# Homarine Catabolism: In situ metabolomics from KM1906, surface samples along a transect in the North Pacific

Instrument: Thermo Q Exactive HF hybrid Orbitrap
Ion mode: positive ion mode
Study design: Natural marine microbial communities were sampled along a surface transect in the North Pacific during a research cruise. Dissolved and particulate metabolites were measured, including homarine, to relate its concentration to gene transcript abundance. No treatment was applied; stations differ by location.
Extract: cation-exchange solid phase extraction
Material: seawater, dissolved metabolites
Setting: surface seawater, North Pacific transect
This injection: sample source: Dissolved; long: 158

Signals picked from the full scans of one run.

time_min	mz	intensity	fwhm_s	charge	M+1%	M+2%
7.82	153.077	1.8e4	14	-	-	-
7.82	110.061	1.5e4	7	-	-	-
7.83	191.139	3.1e4	18	-	-	-
7.83	230.065	1.7e4	11	-	-	-
7.83	158.137	1.6e4	42	-	-	-
7.83	164.046	1.5e4	16	-	-	-
7.85	139.143	7.3e4	21	-	-	-
7.85	708.512	2.4e4	32	-	-	-
7.85	138.137	2.2e4	21	-	-	-
7.85	175.083	1.9e4	21	-	-	-
7.86	111.044	5.5e4	21	-	-	-
7.86	141.034	3.5e4	16	-	-	-
7.86	218.212	1.5e4	22	-	-	-
7.86	137.046	1.4e4	11	-	-	-
7.88	295.058	2.4e4	22	-	-	-
7.88	157.170	1.9e4	23	-	-	-
7.88	226.211	1.6e4	16	-	-	-
7.89	378.863	2.5e4	29	-	-	-
7.89	181.123	2.1e4	19	-	-	-
7.89	96.033	1.5e4	20	-	-	-
7.91	142.080	5.3e4	9	-	-	-
7.91	240.919	3.0e4	59	-	-	-
7.91	430.025	2.3e4	37	-	-	-
7.91	239.065	2.1e4	13	-	-	-
7.91	154.086	1.9e4	54	-	-	-
7.91	160.097	1.9e4	16	-	-	-
7.91	82.066	1.8e4	21	-	-	-
7.91	179.064	1.7e4	52	-	-	-
7.91	97.065	1.6e4	48	-	-	-
7.92	135.055	6.9e4	22	-	-	-
7.92	93.138	2.1e4	20	-	-	-
7.92	244.264	1.6e4	21	-	-	-
7.92	114.055	1.6e4	16	-	-	-
7.94	124.040	1.9e4	70	-	-	-
7.96	169.123	2.1e4	39	-	-	-
7.96	155.107	1.6e4	100	-	-	-
7.97	137.028	2.6e4	21	-	-	-
7.97	252.080	2.1e4	18	-	-	-
7.97	71.050	1.7e4	14	-	-	-
7.99	230.098	1.8e4	16	-	-	-
7.99	113.046	1.7e4	23	-	-	-
7.99	273.254	1.5e4	21	-	-	-
8.00	193.134	2.2e4	46	-	-	-
8.00	153.091	1.8e4	17	-	-	-
8.02	127.050	2.1e4	28	-	-	-
8.02	209.013	1.9e4	35	-	-	-
8.03	316.189	3.1e4	21	-	-	-
8.03	98.091	2.5e4	17	-	-	-
8.03	243.207	1.8e4	54	-	-	-
8.03	101.116	1.6e4	23	-	-	-
8.03	366.374	1.6e4	26	-	-	-
8.03	88.022	1.5e4	21	-	-	-
8.05	252.123	1.6e4	16	-	-	-
8.08	356.881	5.6e4	46	-	-	-
8.08	216.066	3.8e4	29	-	-	-
8.08	145.986	1.9e4	25	-	-	-
8.08	116.053	1.8e4	65	-	-	-
8.08	202.108	1.6e4	19	-	-	-
8.08	107.086	1.5e4	7	-	-	-
8.09	86.036	1.9e4	20	-	-	-
8.11	234.918	3.9e4	67	-	-	-
8.11	198.128	1.9e4	63	-	-	-
8.11	289.249	1.8e4	67	-	-	-
8.13	168.946	4.5e4	65	-	-	-
8.13	166.975	2.5e4	56	-	-	-
8.13	251.223	2.3e4	39	-	-	-
8.13	216.160	1.7e4	27	-	-	-
8.13	209.056	1.5e4	21	-	-	-
8.14	144.928	6.3e4	70	-	-	-
8.16	154.050	6.2e4	22	-	-	-
8.16	256.059	3.5e4	55	-	-	-
8.16	78.956	2.1e4	51	-	-	-
8.16	228.123	1.6e4	26	-	-	-
8.17	279.903	2.9e4	23	-	-	-
8.19	168.066	4.6e4	25	-	-	-
8.20	300.885	4.1e4	38	-	-	-
8.20	338.870	2.1e4	42	-	-	-
8.22	188.027	2.4e4	45	-	-	-
8.22	164.054	2.2e4	11	-	-	-
8.22	95.019	2.0e4	14	-	-	-
8.22	252.025	2.0e4	21	-	-	-
8.22	286.213	1.6e4	17	-	-	-
8.24	416.847	2.1e4	47	-	-	-
8.25	141.114	8.3e4	39	-	-	-
8.25	142.080	3.2e4	9	-	-	-
8.30	114.067	1.6e4	26	-	-	-
8.31	265.177	8.2e4	69	-	-	-
8.31	97.017	4.2e4	38	-	-	-
8.31	185.092	2.8e4	14	-	-	-
8.31	313.176	1.9e4	49	-	-	-
8.31	680.481	1.9e4	39	-	-	-
8.31	397.916	1.7e4	8	-	-	-
8.33	170.118	1.7e4	44	-	-	-
8.33	708.512	1.6e4	10	-	-	-
8.34	335.986	5.0e4	21	-	-	-
8.34	96.056	4.8e4	14	-	-	-
8.34	97.051	2.7e4	8	-	-	-
8.34	84.081	2.0e4	31	-	-	-
8.34	144.081	1.8e4	21	-	-	-
8.36	176.140	1.8e4	45	-	-	-
